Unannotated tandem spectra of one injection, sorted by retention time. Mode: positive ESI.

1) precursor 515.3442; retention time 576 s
{513.5122, 47%}; {513.3672, 64%}; {513.2715, 23%}; {512.4979, 100%}; {491.0109, 36%}
{471.3893, 27%}; {471.3181, 33%}; {440.2891, 34%}; {427.7810, 24%}; {411.2807, 29%}
{350.2632, 22%}; {348.9645, 24%}; {326.9557, 29%}; {325.3510, 22%}; {291.8311, 36%}
{261.1131, 36%}; {259.0875, 28%}; {245.0734, 22%}; {228.2176, 39%}; {190.9002, 42%}
{97.0673, 42%}; {85.0993, 34%}

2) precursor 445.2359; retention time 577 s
{445.2405, 100%}; {443.3230, 31%}; {443.2229, 3%}; {442.9844, 3%}; {442.4665, 2%}
{442.3385, 4%}; {441.3178, 3%}; {400.2462, 4%}; {399.2351, 13%}; {397.2592, 2%}
{394.7346, 3%}; {336.0247, 4%}; {277.1407, 3%}; {265.1640, 2%}; {223.0543, 4%}
{184.8921, 5%}; {181.9506, 3%}; {137.1036, 5%}; {107.9648, 8%}

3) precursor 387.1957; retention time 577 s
{387.1974, 100%}; {385.2638, 32%}; {385.2027, 8%}; {385.1584, 4%}; {385.1126, 5%}
{371.2397, 5%}; {361.1117, 4%}; {353.2125, 4%}; {347.1712, 6%}; {341.1935, 17%}
{307.1867, 5%}; {222.9746, 5%}; {208.9115, 4%}

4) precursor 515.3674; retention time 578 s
{513.4911, 44%}; {513.4111, 29%}; {513.3221, 36%}; {512.4977, 86%}; {512.3754, 19%}
{512.2330, 20%}; {494.3727, 22%}; {477.0038, 25%}; {426.7849, 22%}; {399.2397, 24%}
{329.1917, 27%}; {327.1997, 42%}; {320.2062, 19%}; {283.2604, 100%}; {244.1252, 21%}
{242.8850, 19%}; {228.2321, 24%}; {190.9009, 65%}; {179.0707, 27%}; {88.0719, 44%}

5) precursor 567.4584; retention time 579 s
{567.4609, 86%}; {565.5628, 100%}; {565.3287, 12%}; {565.1403, 13%}; {564.4418, 7%}
{551.5455, 7%}; {502.8652, 7%}; {497.2429, 11%}; {494.3907, 9%}; {483.2907, 13%}
{400.9914, 18%}; {398.1465, 8%}; {365.1439, 11%}; {360.8318, 8%}; {331.8506, 13%}
{327.3374, 19%}; {312.2941, 11%}; {311.3116, 15%}; {310.3109, 80%}; {309.3232, 18%}
{300.2965, 17%}; {299.3040, 10%}; {284.2892, 8%}; {283.2833, 40%}; {282.2804, 37%}
{265.0949, 8%}; {259.0833, 8%}; {255.1024, 8%}; {239.1571, 9%}; {237.0573, 8%}
{234.1284, 7%}; {206.1356, 9%}; {200.1196, 7%}; {190.9008, 7%}; {186.9951, 9%}
{140.0669, 9%}

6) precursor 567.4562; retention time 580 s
{567.4590, 68%}; {565.5762, 70%}; {565.3726, 17%}; {565.3428, 21%}; {565.0233, 14%}
{564.9797, 6%}; {564.6022, 10%}; {546.5242, 9%}; {544.9873, 6%}; {535.5118, 7%}
{529.9745, 6%}; {488.0033, 6%}; {455.2259, 11%}; {412.2929, 6%}; {352.8572, 10%}
{352.8121, 8%}; {341.2093, 7%}; {327.3266, 13%}; {318.1933, 6%}; {311.3141, 18%}
{310.3091, 100%}; {309.3260, 11%}; {305.1514, 6%}; {299.2959, 7%}; {283.2887, 8%}
{282.2759, 52%}; {281.2945, 12%}; {248.9076, 10%}; {230.8865, 6%}; {226.9539, 10%}
{191.1369, 12%}; {185.8867, 8%}; {180.8730, 6%}; {146.9128, 7%}; {87.0535, 7%}
{81.0320, 6%}

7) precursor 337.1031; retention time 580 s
{337.1052, 100%}; {335.2842, 10%}; {335.2298, 9%}; {335.1819, 10%}; {198.0165, 10%}
{185.0934, 5%}; {157.1192, 6%}; {85.1009, 9%}

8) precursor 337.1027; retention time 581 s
{337.1040, 100%}; {335.2177, 8%}; {335.1794, 6%}; {321.3097, 4%}; {319.1953, 3%}
{296.3204, 6%}; {290.8940, 5%}; {275.1649, 8%}; {268.2612, 5%}; {235.1658, 4%}
{207.0962, 4%}; {189.0526, 4%}; {121.1006, 5%}; {100.0729, 5%}; {99.0542, 5%}
{83.0863, 10%}

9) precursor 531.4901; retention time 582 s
{531.4872, 100%}; {529.5392, 3%}; {529.3946, 20%}; {529.3411, 8%}; {515.0029, 4%}
{506.0470, 4%}; {485.3175, 5%}; {471.3900, 4%}; {429.2276, 5%}; {416.2732, 4%}
{363.0623, 4%}; {362.9797, 4%}; {353.2233, 4%}; {336.8026, 3%}; {327.4025, 5%}
{326.8198, 4%}; {321.1613, 6%}; {298.9890, 4%}; {294.1316, 4%}; {285.8181, 3%}
{250.1420, 5%}; {234.1801, 4%}; {228.7905, 3%}; {226.9476, 12%}; {226.1106, 4%}
{215.1100, 3%}; {206.8889, 5%}; {203.1100, 3%}; {198.0096, 3%}; {194.0916, 4%}
{193.0225, 3%}; {191.0660, 6%}; {188.0967, 5%}; {115.0667, 4%}

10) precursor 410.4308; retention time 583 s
{410.4343, 100%}; {391.0060, 8%}; {379.3319, 5%}; {376.2145, 6%}; {373.2320, 8%}
{364.9958, 6%}; {361.2641, 7%}; {302.8147, 8%}; {286.9879, 9%}; {257.1829, 6%}
{242.2864, 8%}; {190.9014, 7%}; {90.9758, 7%}

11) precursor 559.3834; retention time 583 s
{559.3791, 100%}; {557.4161, 4%}; {557.3699, 7%}; {556.3665, 3%}; {554.5569, 3%}
{539.4222, 4%}; {516.3258, 5%}; {515.3347, 5%}; {514.3413, 4%}; {502.3798, 3%}
{473.2693, 4%}; {408.0104, 4%}; {399.2400, 3%}; {393.8948, 3%}; {386.0487, 3%}
{368.2930, 4%}; {326.8756, 4%}; {301.2673, 3%}; {223.8788, 2%}; {222.9794, 7%}
{219.1185, 3%}; {203.1242, 5%}; {194.9560, 3%}; {173.0867, 5%}; {170.9596, 4%}
{115.0711, 4%}; {88.0428, 7%}; {87.0430, 16%}; {80.9496, 3%}

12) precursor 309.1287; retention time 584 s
{309.1278, 100%}; {307.1614, 10%}; {262.0509, 8%}; {251.0119, 7%}; {140.9062, 11%}
{97.0994, 10%}; {90.9763, 11%}; {82.9425, 6%}

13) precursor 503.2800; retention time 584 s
{503.2832, 100%}; {501.3388, 43%}; {500.9444, 5%}; {484.3547, 5%}; {480.8127, 7%}
{458.2838, 6%}; {457.2753, 11%}; {447.2735, 9%}; {442.6555, 10%}; {440.1666, 5%}
{437.9630, 5%}; {437.2050, 7%}; {417.2399, 5%}; {399.2300, 7%}; {367.1561, 6%}
{333.8350, 8%}; {330.2443, 8%}; {243.9375, 6%}; {216.9228, 9%}; {175.9518, 9%}
{159.0944, 8%}; {135.0016, 7%}; {107.9368, 16%}; {82.9429, 7%}

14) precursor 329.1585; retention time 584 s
{329.1579, 100%}; {327.2477, 8%}; {327.1606, 5%}; {310.2966, 6%}; {294.1907, 6%}
{282.8188, 7%}; {263.8943, 4%}; {262.8694, 4%}; {207.1179, 6%}; {151.0943, 6%}
{133.0674, 5%}; {90.9725, 10%}

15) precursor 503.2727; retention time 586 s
{501.4814, 31%}; {501.3374, 100%}; {501.2593, 22%}; {501.0216, 28%}; {495.8351, 22%}
{495.2683, 20%}; {478.0524, 16%}; {474.2230, 21%}; {468.3680, 17%}; {457.2749, 84%}
{427.2400, 22%}; {422.1568, 17%}; {411.2692, 26%}; {400.2308, 19%}; {399.1913, 17%}
{395.9244, 29%}; {369.1490, 26%}; {368.2040, 24%}; {357.1964, 28%}; {341.0785, 24%}
{337.1190, 38%}; {336.9078, 18%}; {333.8308, 27%}; {332.9673, 21%}; {332.2375, 35%}
{286.8067, 18%}; {268.2960, 22%}; {185.8890, 17%}; {140.0661, 19%}; {80.9460, 17%}

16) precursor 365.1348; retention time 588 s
{365.1348, 100%}; {363.2156, 6%}; {323.2035, 17%}; {298.9172, 8%}; {296.9051, 11%}
{279.2742, 5%}; {251.1183, 6%}; {247.0909, 9%}; {237.1013, 6%}; {198.0896, 11%}
{109.0984, 7%}; {80.9477, 10%}

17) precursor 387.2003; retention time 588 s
{387.1972, 100%}; {385.2918, 18%}; {385.2628, 25%}; {341.1870, 9%}; {323.2515, 3%}
{304.9726, 3%}; {303.0941, 4%}; {277.1838, 3%}; {240.8560, 5%}; {216.9156, 4%}
{205.1943, 3%}; {137.0950, 5%}

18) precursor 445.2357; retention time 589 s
{445.2357, 100%}; {443.3320, 23%}; {443.3087, 21%}; {442.4957, 6%}; {399.2579, 5%}
{384.2693, 4%}; {377.1878, 4%}; {361.0015, 5%}; {343.7834, 3%}; {301.1891, 4%}
{288.9116, 4%}; {280.9846, 3%}; {275.9560, 6%}; {237.0160, 3%}; {225.0433, 3%}
{218.9159, 4%}; {162.9172, 6%}; {107.9629, 5%}; {95.0824, 5%}; {90.9776, 6%}
{80.9391, 5%}; {78.9122, 4%}

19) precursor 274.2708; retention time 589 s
{274.2746, 100%}; {256.2610, 5%}; {204.9739, 5%}; {184.8907, 6%}; {179.1051, 11%}
{149.0201, 9%}; {131.0804, 6%}; {107.9665, 6%}; {106.0843, 11%}; {88.0788, 10%}

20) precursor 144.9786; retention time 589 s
{131.9611, 15%}; {131.9354, 3%}; {121.9644, 100%}; {121.9391, 3%}; {103.9448, 3%}

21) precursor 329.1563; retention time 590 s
{329.1566, 100%}; {327.3813, 5%}; {327.2157, 7%}; {326.3769, 5%}; {305.0036, 5%}
{284.1492, 4%}; {283.1505, 6%}; {282.8187, 5%}; {244.0825, 4%}; {226.8615, 4%}
{210.9925, 5%}; {158.9568, 5%}; {134.9991, 4%}; {90.9774, 16%}

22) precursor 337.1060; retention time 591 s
{337.1053, 100%}; {335.1791, 5%}; {335.1107, 6%}; {319.0974, 6%}; {289.1276, 5%}
{267.1242, 6%}; {254.2547, 6%}; {240.1062, 6%}; {179.0874, 4%}; {140.0651, 6%}
{128.1075, 7%}; {107.9591, 7%}; {80.9455, 7%}

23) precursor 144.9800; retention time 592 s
{144.9802, 30%}; {131.9598, 19%}; {123.9632, 7%}; {121.9646, 100%}

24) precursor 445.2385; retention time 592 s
{445.2380, 100%}; {443.2951, 39%}; {443.2606, 7%}; {442.2901, 9%}; {400.2487, 7%}
{399.2347, 12%}; {361.0013, 5%}; {358.2251, 8%}; {342.1873, 8%}; {333.8264, 7%}
{307.1321, 9%}; {284.2015, 7%}; {208.9529, 6%}; {190.9039, 10%}; {177.1070, 8%}

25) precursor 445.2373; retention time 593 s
{445.2417, 100%}; {443.3436, 9%}; {443.3000, 22%}; {428.4293, 2%}; {420.2055, 4%}
{400.2418, 4%}; {399.2382, 12%}; {399.1722, 5%}; {379.0179, 4%}; {378.9933, 5%}
{359.0369, 5%}; {341.1840, 3%}; {308.0278, 3%}; {283.1479, 3%}; {276.1505, 3%}
{259.0371, 4%}; {138.0516, 5%}

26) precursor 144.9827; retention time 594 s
{144.9812, 32%}; {131.9607, 12%}; {121.9640, 100%}

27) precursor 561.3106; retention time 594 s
{559.5175, 40%}; {559.3860, 100%}; {559.3016, 9%}; {558.3929, 4%}; {556.6406, 5%}
{547.4954, 4%}; {545.4808, 5%}; {521.7612, 5%}; {519.9927, 5%}; {518.9849, 4%}
{517.8152, 4%}; {515.3550, 5%}; {515.3126, 20%}; {501.3771, 4%}; {495.3404, 5%}
{470.9620, 4%}; {457.2876, 6%}; {357.1901, 4%}; {352.9541, 5%}; {337.2338, 6%}
{310.3100, 28%}; {302.0004, 5%}; {299.0460, 5%}; {293.0937, 4%}; {282.2767, 12%}
{281.1362, 4%}; {264.1709, 4%}; {258.1015, 5%}; {226.9363, 4%}; {222.1576, 5%}
{183.0586, 9%}; {158.9652, 8%}; {150.9269, 4%}; {135.0040, 8%}; {90.9757, 6%}
{87.0423, 6%}

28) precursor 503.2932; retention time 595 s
{501.4124, 46%}; {501.3321, 100%}; {501.3004, 44%}; {501.1854, 37%}; {500.3525, 33%}
{495.8302, 22%}; {483.3442, 40%}; {472.3455, 25%}; {463.9612, 23%}; {459.2825, 20%}
{443.3424, 33%}; {438.1972, 26%}; {428.2723, 30%}; {390.9356, 21%}; {383.8307, 28%}
{381.3098, 21%}; {381.2624, 25%}; {365.1320, 35%}; {341.1821, 28%}; {334.0741, 28%}
{324.3264, 27%}; {290.9889, 22%}; {282.1320, 36%}; {281.0527, 33%}; {279.1196, 27%}
{275.1397, 40%}; {270.9857, 37%}; {251.8075, 35%}; {246.0103, 26%}; {239.0775, 37%}
{231.0969, 20%}; {167.9188, 20%}; {101.0656, 21%}; {83.0843, 26%}

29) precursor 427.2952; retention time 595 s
{425.4876, 80%}; {425.4594, 38%}; {425.3754, 93%}; {424.4846, 62%}; {424.3297, 33%}
{405.8108, 60%}; {392.1201, 84%}; {387.0161, 36%}; {383.1353, 51%}; {381.2527, 53%}
{364.8239, 75%}; {360.7661, 49%}; {311.0846, 64%}; {256.8164, 38%}; {253.1393, 36%}
{196.1322, 35%}; {189.0375, 42%}; {184.9922, 40%}; {157.0831, 47%}; {123.0378, 53%}
{91.9785, 51%}; {90.9728, 100%}; {80.0563, 45%}

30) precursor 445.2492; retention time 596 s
{443.3321, 85%}; {443.2954, 100%}; {443.1991, 13%}; {443.1422, 28%}; {404.9632, 15%}
{400.2375, 15%}; {377.2316, 20%}; {353.4020, 13%}; {341.1985, 52%}; {336.3188, 26%}
{284.8161, 15%}; {283.1133, 16%}; {275.8798, 19%}; {179.0665, 19%}; {135.1150, 20%}
{125.0442, 18%}; {90.9751, 36%}; {80.9469, 15%}

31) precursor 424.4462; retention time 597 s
{424.4515, 100%}; {422.3439, 3%}; {421.7216, 2%}; {421.2006, 3%}; {408.3836, 4%}
{405.3518, 3%}; {405.1289, 3%}; {385.9804, 3%}; {365.2426, 3%}; {364.1831, 4%}
{338.6518, 3%}; {291.0133, 2%}; {266.8222, 3%}; {256.2613, 5%}; {201.1647, 3%}
{195.1250, 4%}; {172.9779, 3%}; {150.1340, 4%}; {137.9984, 4%}; {135.1021, 2%}
{90.9745, 18%}

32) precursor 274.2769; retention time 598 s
{274.2757, 100%}; {272.2883, 6%}; {256.2557, 8%}; {230.1399, 8%}; {230.0305, 6%}
{204.9865, 4%}; {107.9643, 13%}; {88.0741, 10%}; {80.9465, 4%}

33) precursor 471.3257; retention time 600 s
{471.3300, 100%}; {469.5422, 2%}; {469.4362, 3%}; {469.3021, 4%}; {469.2236, 3%}
{468.5449, 3%}; {468.4248, 2%}; {467.3565, 3%}; {437.2863, 3%}; {432.9757, 5%}
{431.9908, 3%}; {427.9471, 3%}; {413.4121, 4%}; {413.1847, 4%}; {408.2836, 3%}
{402.1248, 3%}; {369.2258, 3%}; {342.9979, 3%}; {342.8166, 4%}; {323.8139, 3%}
{304.1177, 3%}; {301.9442, 3%}; {287.1293, 2%}; {286.3074, 3%}; {272.1277, 3%}
{244.0785, 2%}; {219.0245, 3%}; {212.1061, 3%}; {199.0298, 3%}; {184.9737, 3%}
{135.0005, 3%}; {90.9709, 3%}; {80.9455, 5%}

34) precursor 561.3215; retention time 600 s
{561.3239, 100%}; {559.5183, 40%}; {559.3796, 66%}; {559.1312, 4%}; {536.8719, 3%}
{516.8842, 2%}; {515.3206, 6%}; {513.3779, 3%}; {506.9540, 4%}; {469.3269, 3%}
{459.2847, 5%}; {457.2371, 5%}; {433.1119, 3%}; {423.9825, 3%}; {415.2261, 3%}
{411.2725, 5%}; {394.9897, 3%}; {393.2155, 4%}; {352.1890, 6%}; {336.9872, 3%}
{327.3373, 7%}; {323.0211, 6%}; {310.3084, 4%}; {282.2808, 13%}; {272.9712, 2%}
{270.9758, 3%}; {262.8619, 3%}; {252.0037, 3%}; {240.9602, 3%}; {226.9465, 2%}
{218.9189, 3%}; {215.0955, 3%}; {205.1354, 4%}; {161.1343, 7%}; {138.0603, 4%}
{119.0808, 4%}

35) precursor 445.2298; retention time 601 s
{443.3351, 94%}; {443.2921, 100%}; {442.3765, 26%}; {425.3357, 16%}; {407.0131, 27%}
{403.1969, 40%}; {402.0463, 15%}; {400.2392, 23%}; {399.2342, 98%}; {377.1685, 20%}
{369.1882, 20%}; {338.1440, 16%}; {318.9877, 30%}; {315.0786, 17%}; {310.9167, 23%}
{299.1463, 20%}; {275.0843, 19%}; {275.0092, 24%}; {218.0864, 22%}; {217.0816, 26%}
{206.8871, 18%}; {175.0336, 23%}; {155.1075, 26%}; {140.0743, 16%}; {110.0309, 29%}
{107.9585, 25%}

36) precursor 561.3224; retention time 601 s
{561.3266, 100%}; {559.5175, 33%}; {559.4481, 5%}; {559.3799, 81%}; {558.8443, 3%}
{558.7597, 3%}; {558.5338, 3%}; {558.4261, 2%}; {558.3923, 3%}; {515.3121, 7%}
{500.9956, 3%}; {494.8262, 3%}; {476.0008, 3%}; {473.2796, 3%}; {457.2820, 4%}
{450.9225, 4%}; {436.9680, 3%}; {428.2772, 2%}; {399.2390, 4%}; {385.2604, 4%}
{335.1742, 4%}; {330.8394, 3%}; {329.0027, 3%}; {316.8792, 3%}; {314.8723, 5%}
{304.0834, 3%}; {287.9598, 3%}; {282.2739, 6%}; {242.2816, 4%}; {230.8996, 4%}
{226.1128, 4%}; {216.9219, 3%}; {206.9489, 5%}; {175.0740, 3%}; {158.9640, 4%}
{90.9764, 6%}

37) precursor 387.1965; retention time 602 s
{387.1988, 100%}; {385.2586, 43%}; {383.8872, 3%}; {348.9753, 2%}; {346.9438, 2%}
{342.2014, 2%}; {341.1880, 2%}; {340.9781, 3%}; {339.3327, 3%}; {318.9940, 2%}
{317.1252, 2%}; {301.1949, 2%}; {295.1832, 3%}; {284.1501, 2%}; {283.1504, 5%}
{263.0577, 3%}; {261.0641, 3%}; {255.1196, 3%}; {247.0499, 2%}; {218.9146, 3%}
{203.0627, 3%}; {198.0110, 3%}; {196.9852, 3%}; {140.8323, 3%}; {133.9888, 2%}
{90.9741, 4%}; {84.0855, 3%}; {80.9483, 7%}

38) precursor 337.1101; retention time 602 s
{335.2224, 58%}; {318.2130, 40%}; {278.1083, 42%}; {240.2327, 42%}; {208.9571, 98%}
{204.0640, 51%}; {177.1260, 42%}; {171.1356, 40%}; {170.9345, 44%}; {151.0963, 96%}
{124.1204, 69%}; {123.1193, 100%}

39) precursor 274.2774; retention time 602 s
{274.2750, 100%}; {203.2195, 7%}; {179.0336, 7%}; {149.1574, 6%}; {148.9870, 9%}
{92.0007, 9%}

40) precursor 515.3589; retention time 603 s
{515.3519, 100%}; {513.5065, 18%}; {513.3599, 10%}; {512.3833, 16%}; {505.2821, 6%}
{470.2790, 5%}; {469.3191, 8%}; {468.3611, 4%}; {400.9940, 5%}; {377.2388, 4%}
{356.9398, 4%}; {349.0857, 4%}; {345.2473, 4%}; {324.0578, 6%}; {317.2049, 5%}
{316.9773, 5%}; {284.2639, 8%}; {283.2392, 5%}; {283.0216, 4%}; {261.2535, 5%}
{257.2691, 6%}; {236.2737, 9%}; {216.9164, 5%}; {212.2369, 8%}; {203.0655, 6%}
{171.0327, 5%}; {134.9980, 6%}; {119.0086, 7%}; {116.9894, 5%}; {101.0587, 7%}

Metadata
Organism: Homo sapiens
MS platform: maXis
Study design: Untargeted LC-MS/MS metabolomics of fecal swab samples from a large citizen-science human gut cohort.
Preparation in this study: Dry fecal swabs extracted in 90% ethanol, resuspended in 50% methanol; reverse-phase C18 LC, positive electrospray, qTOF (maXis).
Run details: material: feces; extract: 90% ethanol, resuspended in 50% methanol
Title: AmericanGut3K dataset
Keywords: Fecal
MassIVE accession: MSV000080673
